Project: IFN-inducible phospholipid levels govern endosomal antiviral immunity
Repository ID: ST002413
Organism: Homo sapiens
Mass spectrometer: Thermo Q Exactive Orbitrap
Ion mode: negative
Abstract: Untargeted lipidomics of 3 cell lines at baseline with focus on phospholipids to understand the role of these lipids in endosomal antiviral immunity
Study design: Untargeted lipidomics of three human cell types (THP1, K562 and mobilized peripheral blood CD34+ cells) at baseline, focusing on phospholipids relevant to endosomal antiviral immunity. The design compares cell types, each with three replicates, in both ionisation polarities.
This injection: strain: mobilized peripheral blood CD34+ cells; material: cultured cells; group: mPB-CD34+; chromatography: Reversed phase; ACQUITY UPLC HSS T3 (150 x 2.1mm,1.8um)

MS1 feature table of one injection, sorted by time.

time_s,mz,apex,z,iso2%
423,705.4465,1.3e4,-,-
423,526.2955,8.1e3,-,-
423,802.5640,4.9e3,-,-
423,165.8370,4.0e3,-,-
424,557.3382,1.1e4,-,-
424,453.9538,4.3e3,-,-
425,675.4353,1.2e4,1,-
425,370.9521,6.8e3,-,-
425,207.1393,4.2e3,-,-
425,448.1388,4.2e3,-,-
425,371.9500,4.0e3,-,-
425,178.9656,4.0e3,-,-
425,268.2373,3.8e3,-,-
425,845.6127,3.8e3,-,-
425,297.2082,3.8e3,-,-
426,601.3648,6.5e3,-,-
426,452.9556,4.9e3,-,-
426,421.2988,4.6e3,-,-
426,425.1113,4.5e3,-,-
426,160.9784,3.9e3,-,-
427,363.2227,1.2e4,-,-
427,661.4197,7.8e3,-,-
427,461.1543,6.8e3,-,-
427,489.1922,5.6e3,-,-
427,475.1765,5.1e3,-,-
427,208.9402,4.8e3,-,-
427,202.9398,4.0e3,-,-
427,195.1027,3.9e3,-,-
428,650.4060,6.7e3,-,-
428,511.1505,5.4e3,-,-
428,172.0977,4.5e3,-,-
428,229.1096,4.1e3,-,-
429,251.2024,1.0e4,-,-
429,192.1030,5.7e3,-,-
429,159.0661,4.7e3,-,-
429,288.9010,4.4e3,-,-
429,271.8621,3.8e3,-,-
429,475.2013,8.4e3,-,-
429,193.0870,5.2e3,-,-
430,241.0729,1.0e4,-,-
430,349.1248,4.5e3,-,-
430,631.4088,6.6e3,-,-
430,196.9943,5.2e3,-,-
431,432.1960,5.0e3,-,-
431,492.3643,4.6e3,-,-
431,205.1096,3.8e3,-,-
432,429.2874,5.3e3,-,-
432,291.0088,5.0e3,-,-
432,183.0773,4.4e3,-,-
432,872.6420,4.2e3,-,-
432,758.5005,4.0e3,-,-
432,353.2171,4.1e4,1,-
432,391.0226,6.2e3,-,-
432,1281.0026,4.5e3,-,-
432,156.0662,4.5e3,-,-
432,742.5422,4.4e3,-,-
432,179.0824,4.3e3,-,-
433,159.9752,3.2e4,-,-
433,208.8489,4.4e3,-,-
433,255.1611,4.4e3,-,-
433,505.1492,4.2e3,-,-
433,394.1766,3.9e3,-,-
434,327.2555,1.0e4,-,-
434,265.1820,4.2e3,-,-
434,232.8700,4.1e3,-,-
434,438.9395,3.9e3,-,-
435,526.2960,2.0e4,1,-
435,311.1515,5.9e3,-,-
435,283.2492,4.5e3,-,-
435,686.1924,4.1e3,-,-
435,295.1385,3.9e3,-,-
436,371.1572,5.2e3,-,-
436,204.1144,4.6e3,-,-
436,325.2763,4.1e3,-,-
436,416.0233,3.8e3,-,-
436,585.3669,1.2e4,-,-
436,411.0955,4.5e3,-,-
436,221.9638,3.8e3,-,-
437,723.4995,5.1e3,-,-
437,214.1532,4.6e3,-,-
437,858.6259,4.5e3,-,-
437,150.0555,4.3e3,-,-
437,838.5603,3.8e3,-,-
437,571.3513,9.6e3,-,-
437,811.5348,4.5e3,-,-
437,211.0978,3.7e3,-,-
438,381.2483,5.8e3,-,-
438,437.1092,5.8e3,-,-
438,285.2083,4.4e3,-,-
438,242.1848,4.0e3,-,-
439,301.2185,1.5e4,-,-
439,271.1926,4.1e3,-,-
439,479.1199,3.9e3,-,-
439,421.9329,3.9e3,-,-
439,176.9301,7.8e3,-,-
440,431.2277,8.4e3,-,-
440,197.0932,6.0e3,-,-
440,237.1502,5.3e3,-,-
440,266.1524,4.7e3,-,-
440,283.2570,4.5e3,-,-
440,269.1518,3.8e3,-,-
440,172.0976,3.8e3,-,-
440,443.3031,1.3e4,-,-
440,205.9282,5.3e3,-,-
440,311.2242,5.1e3,-,-
440,249.0786,4.9e3,-,-
440,181.0868,4.6e3,-,-
441,554.3486,3.0e4,1,-
441,540.3330,2.5e4,1,-
441,187.0975,2.1e4,-,-
441,283.1714,7.4e3,-,-
441,311.2028,6.7e3,-,-
441,502.2959,6.5e3,-,-
441,537.1690,5.7e3,-,-
441,599.3827,5.6e3,-,-
441,167.0710,5.2e3,-,-
441,283.1385,4.8e3,-,-
441,586.3296,4.6e3,-,-
441,355.1595,3.9e3,-,-
441,383.1446,3.8e3,-,-
442,268.2373,4.0e3,-,-
442,209.1549,3.9e3,-,-
443,239.2023,4.1e4,1,-
443,433.3359,4.2e3,-,-
443,180.8557,3.9e3,-,-
444,448.1396,5.3e3,-,-
444,408.1921,5.8e3,-,-
444,253.1455,4.5e3,-,-
444,779.6044,4.5e3,-,-
445,1479.9891,1.1e4,-,-
445,195.1027,4.1e3,-,-
445,256.2008,3.9e3,-,-
446,173.0817,1.0e4,-,-
446,311.1365,5.7e3,-,-
446,255.2226,4.8e3,-,-
446,288.9010,4.6e3,-,-
446,747.5702,4.5e3,-,-
446,299.2603,2.6e4,-,-
446,295.2653,5.5e3,-,-
446,699.4995,5.3e3,-,-
447,270.8610,7.0e3,-,-
447,678.3652,5.7e3,-,-
447,355.1596,5.3e3,-,-
447,243.1608,4.7e3,-,-
447,160.9789,4.2e3,-,-
448,192.1030,4.8e3,-,-
448,195.1391,4.5e3,-,-
448,214.1533,4.4e3,-,-
448,861.6461,4.2e3,-,-
448,367.2332,4.0e3,-,-
448,836.6322,4.0e3,-,-
448,791.5660,5.7e3,-,-
448,300.2638,5.4e3,-,-
448,172.1421,5.4e3,-,-
448,203.9909,4.9e3,-,-
448,229.1097,3.8e3,-,-
449,209.8500,5.0e3,-,-
449,255.1611,4.2e3,-,-
449,168.1027,4.0e3,-,-
449,255.0887,4.0e3,-,-
450,443.3507,8.5e3,-,-
450,215.1292,5.7e3,-,-
450,461.1542,4.8e3,-,-
450,758.5017,4.4e3,-,-
451,457.3667,9.7e3,-,-
451,205.9282,3.8e3,-,-
451,429.2874,6.1e3,-,-
451,184.0977,3.8e3,-,-
452,599.3229,2.8e4,1,-
452,608.3231,8.0e3,-,-
452,269.8621,6.1e3,-,-
452,492.3642,5.5e3,-,-
452,195.1391,4.9e3,-,-
452,367.3595,4.2e3,-,-
453,443.3033,2.3e4,1,-
453,483.3015,2.2e4,-,-
453,502.2961,1.8e4,-,-
453,180.9234,5.7e3,-,-
453,511.1507,5.4e3,-,-
453,339.3282,5.4e3,-,-
453,742.5426,5.0e3,-,-
453,221.1551,4.0e3,-,-
453,242.1849,3.9e3,-,-
454,729.3862,1.1e4,-,-
454,728.5613,4.8e3,-,-
454,270.1106,4.1e3,-,-
454,716.5263,4.0e3,-,-
455,585.3671,2.9e4,1,-
455,201.1134,7.2e3,-,-
455,264.1615,6.2e3,-,-
455,311.2242,4.8e3,-,-
455,1380.9972,4.5e3,-,-
455,216.8806,4.4e3,-,-
455,178.9656,4.4e3,-,-
455,321.2117,4.3e3,-,-
455,835.5372,4.0e3,-,-
455,524.3015,3.2e4,1,-
455,637.3267,6.3e3,-,-
455,808.5163,6.2e3,-,-
455,210.9316,4.5e3,-,-
